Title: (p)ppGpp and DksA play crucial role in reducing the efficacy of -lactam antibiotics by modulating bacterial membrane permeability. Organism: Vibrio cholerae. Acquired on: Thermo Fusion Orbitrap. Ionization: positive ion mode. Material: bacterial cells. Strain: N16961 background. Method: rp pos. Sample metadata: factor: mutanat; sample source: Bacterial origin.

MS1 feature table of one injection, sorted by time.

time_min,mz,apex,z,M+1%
2.26,177.1274,3.1e3,-,-
2.29,80.0496,4.1e4,-,-
2.29,141.1638,2.7e4,1,16
2.29,299.0793,1.7e4,-,-
2.29,199.1329,5.9e3,-,-
2.29,143.0816,3.9e3,-,-
2.29,110.0601,2.9e3,-,-
2.32,278.5726,1.8e4,-,-
2.32,151.0754,1.3e4,-,-
2.32,269.1608,6.9e3,-,-
2.32,225.0430,6.5e3,-,-
2.32,300.0613,5.8e3,-,-
2.32,141.0139,4.0e3,-,-
2.32,175.1329,3.7e3,-,-
2.35,148.9758,3.1e4,-,-
2.35,133.1012,1.1e4,-,-
2.35,135.9454,6.9e3,-,-
2.35,223.1603,5.5e3,-,-
2.35,237.1849,5.1e3,-,-
2.35,236.2090,4.8e3,-,-
2.35,431.0859,4.5e3,-,-
2.35,121.0166,3.3e3,-,-
2.35,144.1101,3.1e3,-,-
2.38,127.0754,1.4e4,-,-
2.38,130.9652,1.3e4,-,-
2.38,73.0286,6.5e3,-,-
2.38,387.0177,5.4e3,-,-
2.38,285.2426,4.0e3,-,-
2.38,297.2789,3.9e3,-,-
2.38,113.0234,3.2e3,-,-
2.38,617.1977,3.1e3,-,-
2.41,143.1431,1.9e4,-,-
2.41,189.1234,8.7e3,-,-
2.41,344.1106,8.6e3,-,-
2.41,289.0407,6.9e3,-,-
2.41,128.1152,5.5e3,-,-
2.41,206.1984,3.4e3,-,-
2.41,267.1956,3.3e3,-,-
2.43,352.0364,1.3e4,-,-
2.43,542.0579,1.3e4,1,55
2.43,609.0931,9.2e3,-,-
2.43,334.9729,7.2e3,-,-
2.43,264.0503,6.5e3,-,-
2.43,557.1214,5.5e3,-,-
2.43,631.0883,5.3e3,-,-
2.43,321.3194,5.1e3,-,-
2.43,327.0145,5.0e3,-,-
2.43,434.2248,3.7e3,-,-
2.46,513.1045,2.0e4,1,23
2.46,325.0174,1.6e4,-,-
2.46,573.0989,1.4e4,-,-
2.46,383.0335,9.1e3,-,-
2.46,771.1631,8.7e3,-,-
2.46,631.0757,8.4e3,-,-
2.46,571.0839,6.8e3,-,-
2.46,387.0082,6.7e3,-,-
2.46,348.0704,5.0e3,-,-
2.46,83.0493,4.3e3,-,-
2.46,223.0965,3.8e3,-,-
2.46,392.1081,3.2e3,-,-
2.49,426.1508,3.0e4,-,-
2.49,283.0328,2.5e4,-,-
2.49,313.0517,2.4e4,-,-
2.49,533.1105,2.1e4,1,19
2.49,345.0017,2.1e4,-,-
2.49,343.9938,1.9e4,-,-
2.49,448.1327,1.8e4,-,-
2.49,569.0871,1.6e4,-,-
2.49,315.0404,1.5e4,-,-
2.49,123.0441,1.5e4,-,-
2.49,596.1060,1.2e4,-,-
2.49,579.0424,9.8e3,-,-
2.49,470.1148,6.9e3,-,-
2.49,147.0441,6.8e3,-,-
2.49,268.0558,5.6e3,-,-
2.49,278.1833,5.1e3,-,-
2.49,119.0492,4.3e3,-,-
2.52,239.0950,9.1e3,-,-
2.52,590.0894,6.6e3,-,-
2.52,97.0285,6.4e3,-,-
2.52,347.0400,5.6e3,-,-
2.52,146.0812,5.4e3,-,-
2.52,175.1482,5.1e3,-,-
2.52,241.2526,5.0e3,-,-
2.52,100.0394,4.7e3,-,-
2.55,246.1449,1.7e4,-,-
2.55,167.1067,1.1e4,-,-
2.58,535.1883,2.1e4,1,27
2.58,392.3372,8.7e3,-,-
2.58,219.2108,3.8e3,-,-
2.58,115.0867,2.8e3,-,-
2.61,152.9975,1.3e4,-,-
2.61,235.1189,5.8e3,-,-
2.61,225.1962,5.1e3,-,-
2.61,118.0944,3.6e3,-,-
2.64,391.1087,1.5e4,-,-
2.64,130.9652,1.3e4,-,-
2.64,143.1179,1.0e4,-,-
2.64,374.1035,8.8e3,-,-
2.64,161.1172,4.2e3,-,-
2.64,107.9506,4.2e3,-,-
2.64,234.9517,3.9e3,-,-
2.64,142.1672,3.4e3,-,-
2.67,95.0857,3.8e4,-,-
2.67,133.0860,3.2e4,-,-
2.67,113.0962,2.7e4,-,-
2.67,184.9693,7.8e3,-,-
2.67,108.0809,7.6e3,-,-
2.67,252.1888,4.2e3,-,-
2.67,392.2879,3.8e3,-,-
2.67,70.0653,3.7e3,-,-
2.70,165.0910,4.2e4,-,-
2.70,205.1951,1.9e4,-,-
2.70,141.0910,9.9e3,-,-
2.70,93.0700,8.6e3,-,-
2.70,183.1015,8.0e3,-,-
2.70,255.1722,6.2e3,-,-
2.70,163.9403,6.2e3,-,-
2.70,136.1050,5.1e3,-,-
2.70,223.1601,4.7e3,-,-
2.70,594.1586,4.0e3,-,-
2.70,266.9780,3.2e3,-,-
2.70,81.0530,2.7e3,-,-
2.73,135.1169,2.9e4,-,-
2.73,298.0820,2.4e4,-,-
2.73,257.2475,2.3e4,1,19
2.73,118.9427,2.1e4,-,-
2.73,134.9869,1.3e4,-,-
2.73,167.0554,1.2e4,-,-
2.73,260.1970,7.7e3,-,-
2.73,239.1489,5.2e3,-,-
2.73,301.0586,3.6e3,-,-
2.73,229.1799,3.4e3,-,-
2.73,226.0601,3.3e3,-,-
2.76,219.1339,2.9e4,-,-
2.76,149.9611,2.5e4,-,-
2.76,86.9929,1.5e4,-,-
2.76,177.9560,1.4e4,-,-
2.76,281.0512,1.3e4,-,-
2.76,298.0860,9.5e3,-,-
2.76,125.0026,8.7e3,-,-
2.76,125.1326,8.1e3,-,-
2.76,115.0390,6.0e3,-,-
2.76,193.0288,4.8e3,-,-
2.76,292.2201,4.4e3,-,-
2.76,267.1957,4.3e3,-,-
2.79,157.1587,1.7e4,-,-
2.79,185.1900,1.3e4,-,-
2.79,86.1047,4.9e3,-,-
2.79,187.1693,4.0e3,-,-
2.79,201.1122,3.9e3,-,-
2.79,297.2789,3.7e3,-,-
2.79,142.1308,3.7e3,-,-
2.79,124.1202,3.3e3,-,-
2.79,80.9480,3.0e3,-,-
2.82,406.3528,3.0e4,-,-
2.82,145.1224,2.3e4,-,-
2.82,392.3372,1.5e4,-,-
2.82,418.3164,1.3e4,-,-
2.82,133.0990,1.1e4,-,-
2.82,159.1380,1.0e4,-,-
2.82,348.3109,5.2e3,-,-
2.82,576.2149,4.9e3,-,-
2.82,207.2108,4.3e3,-,-
2.82,151.9746,4.2e3,-,-
2.82,617.1969,3.6e3,-,-
2.82,428.0369,3.5e3,-,-
2.82,288.1555,3.4e3,-,-
2.85,154.0839,2.3e4,-,-
2.85,247.1289,8.3e3,-,-
2.85,171.1016,7.3e3,-,-
2.85,245.1860,6.7e3,-,-
2.85,179.1065,6.7e3,-,-
2.85,229.1183,5.5e3,-,-
2.85,241.1798,4.4e3,-,-
2.85,128.1071,4.0e3,-,-
2.85,285.2424,3.6e3,-,-
2.88,141.1275,3.0e4,-,-
2.88,167.1431,1.2e4,-,-
2.88,84.0809,5.7e3,-,-
2.88,213.1486,4.9e3,-,-
2.88,299.1003,4.1e3,-,-
2.88,125.0711,3.3e3,-,-
2.88,173.0808,2.8e3,-,-
2.91,463.1308,1.4e4,-,-
2.91,233.1497,1.2e4,-,-
2.91,132.9983,9.1e3,-,-
2.91,197.1900,8.1e3,-,-
2.91,136.1203,4.7e3,-,-
2.91,317.1820,4.2e3,-,-
2.91,143.0816,3.3e3,-,-
2.94,111.0234,2.3e4,-,-
2.94,105.0034,2.3e4,-,-
2.94,130.9652,1.6e4,-,-
2.94,331.2844,8.0e3,-,-
2.94,201.1485,7.5e3,-,-
2.94,384.1879,6.8e3,-,-
2.94,256.1601,4.6e3,-,-
2.94,159.1129,4.2e3,-,-
2.94,227.1643,4.1e3,-,-
2.94,174.9849,3.1e3,-,-
2.97,99.1170,1.8e4,-,-
2.97,281.0745,1.2e4,-,-
2.97,235.2462,8.2e3,-,-
2.97,110.1046,6.7e3,-,-
2.97,223.1600,4.9e3,-,-
2.97,113.0190,4.0e3,-,-
2.97,203.0349,3.9e3,-,-
2.97,164.9845,3.2e3,-,-
2.97,286.2823,3.0e3,-,-
3.00,71.0857,4.0e4,-,-
3.00,115.1119,2.4e4,-,-
3.00,151.1482,8.5e3,-,-
3.00,230.1863,8.2e3,-,-
3.00,157.0472,7.4e3,-,-
3.00,76.0395,6.5e3,-,-
3.00,193.1220,6.4e3,-,-
3.00,164.0568,5.7e3,-,-
3.00,255.1956,5.3e3,-,-
3.00,93.0128,5.1e3,-,-
3.00,211.1329,4.0e3,-,-
3.00,104.0788,3.1e3,-,-
3.03,375.0952,1.4e4,-,-
3.03,201.1849,5.1e3,-,-
3.03,302.1720,3.9e3,-,-
3.03,272.2666,3.7e3,-,-
3.03,153.0339,3.1e3,-,-
3.03,223.0965,2.8e3,-,-
3.05,90.9478,9.1e3,-,-
3.05,227.9383,8.0e3,-,-
3.05,241.2050,6.6e3,-,-
3.05,179.1795,4.3e3,-,-
3.05,327.0083,2.5e3,-,-
3.08,635.1417,1.8e4,-,-
3.08,97.0649,1.3e4,-,-
3.08,223.1601,6.6e3,-,-
3.08,373.0808,6.4e3,-,-
3.08,243.2319,5.0e3,-,-
3.08,278.1170,4.4e3,-,-
3.08,172.1414,4.2e3,-,-
3.08,176.9845,3.8e3,-,-
3.08,251.2007,3.7e3,-,-
3.08,90.0632,2.6e3,-,-
3.11,355.0700,4.1e4,-,-
3.11,372.1058,3.5e4,-,-
3.11,374.0976,3.1e4,-,-
3.11,299.0618,2.3e4,-,-
3.11,75.0442,2.3e4,-,-
3.11,156.1383,1.9e4,-,-
3.11,308.0812,1.8e4,-,-
3.11,375.1875,1.2e4,-,-
3.11,265.0853,9.3e3,-,-
3.11,100.0839,6.9e3,-,-
3.11,189.0006,6.0e3,-,-
3.11,131.1067,4.9e3,-,-
3.11,165.1274,4.5e3,-,-
3.11,657.1235,4.3e3,-,-
3.11,253.1800,4.1e3,-,-
3.11,153.0547,3.9e3,-,-
3.14,120.9809,2.4e4,-,-
3.14,85.0649,1.6e4,-,-
3.14,130.9652,1.5e4,-,-
3.14,94.0653,8.3e3,-,-
3.14,193.1224,5.8e3,-,-
3.14,194.1621,4.4e3,-,-
3.14,161.1326,3.7e3,-,-
3.17,234.2428,4.1e4,-,-
3.17,95.0857,3.5e4,-,-
3.17,141.0910,1.0e4,-,-
3.17,339.0589,7.8e3,-,-
3.17,128.0707,6.3e3,-,-
3.17,334.1611,5.0e3,-,-
3.17,199.1329,4.6e3,-,-
3.17,70.0653,4.2e3,-,-
3.17,118.0945,3.9e3,-,-
3.17,313.2141,3.9e3,-,-
3.17,229.1799,3.1e3,-,-
3.17,189.1274,2.9e3,-,-
3.20,220.0638,2.6e4,-,-
3.20,721.2639,1.3e4,-,-
3.20,313.1143,7.4e3,-,-
3.20,107.0493,7.4e3,-,-
3.20,129.0546,4.4e3,-,-
3.20,187.0965,4.4e3,-,-
3.20,270.2509,3.7e3,-,-
3.20,465.1433,3.0e3,-,-
3.23,101.0598,3.8e4,-,-
3.23,183.1016,9.1e3,-,-
3.23,248.9674,8.4e3,-,-
3.23,449.1216,8.1e3,-,-
3.23,430.0887,6.5e3,-,-
3.23,137.0598,6.3e3,-,-
3.23,431.0682,5.3e3,-,-
3.23,237.1846,4.8e3,-,-
3.23,203.1067,4.1e3,-,-
3.23,306.2428,3.4e3,-,-
3.23,116.0166,3.4e3,-,-
3.26,130.9651,1.5e4,-,-
3.26,215.2006,4.6e3,-,-
3.26,394.3472,4.1e3,-,-
3.26,177.0071,3.4e3,-,-
3.26,150.1125,3.2e3,-,-
3.26,81.0530,3.2e3,-,-
3.26,279.2724,3.2e3,-,-
3.29,148.9758,3.5e4,-,-
3.29,115.0755,2.6e4,-,-
3.29,127.0503,2.2e4,-,-
3.29,183.1744,1.4e4,-,-
3.29,223.1601,5.5e3,-,-
3.29,96.0890,5.2e3,-,-
3.29,135.9455,4.8e3,-,-
3.29,129.0660,4.4e3,-,-
3.29,189.1122,4.3e3,-,-
3.29,191.1795,4.2e3,-,-
3.32,217.2162,2.9e4,-,-
3.32,77.0599,1.1e4,-,-
3.32,179.1431,7.2e3,-,-
3.32,130.1591,6.8e3,-,-
3.32,159.9692,6.4e3,-,-
3.32,109.0761,6.0e3,-,-
3.32,241.2527,5.0e3,-,-
3.32,143.0816,4.4e3,-,-
3.32,148.0605,3.9e3,-,-
3.32,180.1020,3.9e3,-,-
3.32,250.1884,3.1e3,-,-
3.32,465.1276,3.0e3,-,-
3.32,112.0839,2.4e3,-,-
3.35,193.1587,2.8e4,-,-
3.35,119.0856,1.6e4,-,-
3.35,276.1554,1.5e4,-,-
3.35,209.1900,8.3e3,-,-
3.35,149.1325,7.6e3,-,-
3.35,307.1905,6.3e3,-,-
3.35,375.1015,4.9e3,-,-
3.35,103.0391,4.6e3,-,-
3.35,242.2196,4.4e3,-,-
3.35,80.9480,4.2e3,-,-
3.35,188.0918,4.2e3,-,-
3.35,113.0234,3.8e3,-,-
3.35,617.1983,2.9e3,-,-
3.35,218.1833,2.6e3,-,-
3.38,129.0546,1.4e4,-,-
3.38,203.1431,5.0e3,-,-
3.38,115.0380,4.2e3,-,-
3.38,155.1341,3.3e3,-,-
3.38,95.0493,3.2e3,-,-
3.41,169.0472,2.4e4,-,-
3.41,228.1707,2.3e4,-,-
3.41,356.0693,1.0e4,-,-
3.41,139.1482,9.9e3,-,-
3.41,316.1742,9.8e3,-,-
3.41,374.1030,8.0e3,-,-
3.41,217.1071,6.7e3,-,-
3.41,303.1664,6.5e3,-,-
3.41,84.0809,4.9e3,-,-
3.41,178.9637,4.2e3,-,-
3.41,159.0652,4.0e3,-,-
3.41,194.1468,3.4e3,-,-
3.41,175.1112,3.0e3,-,-
3.44,130.9652,1.6e4,-,-
3.44,255.2683,9.2e3,-,-
3.44,259.0925,8.2e3,-,-
3.44,375.1876,5.8e3,-,-
3.44,214.0897,5.4e3,-,-
3.44,81.0449,4.5e3,-,-
3.47,120.9809,1.8e4,-,-
3.47,333.1770,1.2e4,-,-
3.47,334.1610,6.9e3,-,-
3.47,346.1611,5.3e3,-,-
3.47,241.1798,4.5e3,-,-
3.47,135.0233,3.3e3,-,-
3.50,299.2581,9.9e3,-,-
3.50,117.1023,3.9e3,-,-
3.50,197.1169,3.3e3,-,-
3.50,207.2107,3.2e3,-,-
3.53,306.0809,2.4e4,-,-
3.53,195.1229,5.9e3,-,-
3.53,203.0162,5.6e3,-,-
3.53,222.1125,5.0e3,-,-
3.53,313.2740,4.8e3,-,-
3.53,392.2877,3.7e3,-,-
3.53,113.0190,3.5e3,-,-
3.56,230.6294,1.8e4,-,-
3.56,181.1587,1.0e4,-,-
3.56,147.0139,7.1e3,-,-
3.56,174.1278,5.6e3,-,-
3.56,165.1638,4.9e3,-,-
3.59,101.0598,3.4e4,-,-
3.59,460.2515,1.3e4,-,-
3.59,71.0493,8.7e3,-,-
3.59,99.0442,8.1e3,-,-
3.59,299.1264,5.5e3,-,-
3.59,129.0659,5.3e3,-,-
3.59,241.9540,4.3e3,-,-
3.59,128.1071,4.0e3,-,-
3.59,185.0057,3.6e3,-,-
3.59,284.9286,3.3e3,-,-
3.59,190.0710,2.7e3,-,-
3.62,203.1795,7.1e3,-,-
3.62,464.1309,6.5e3,-,-
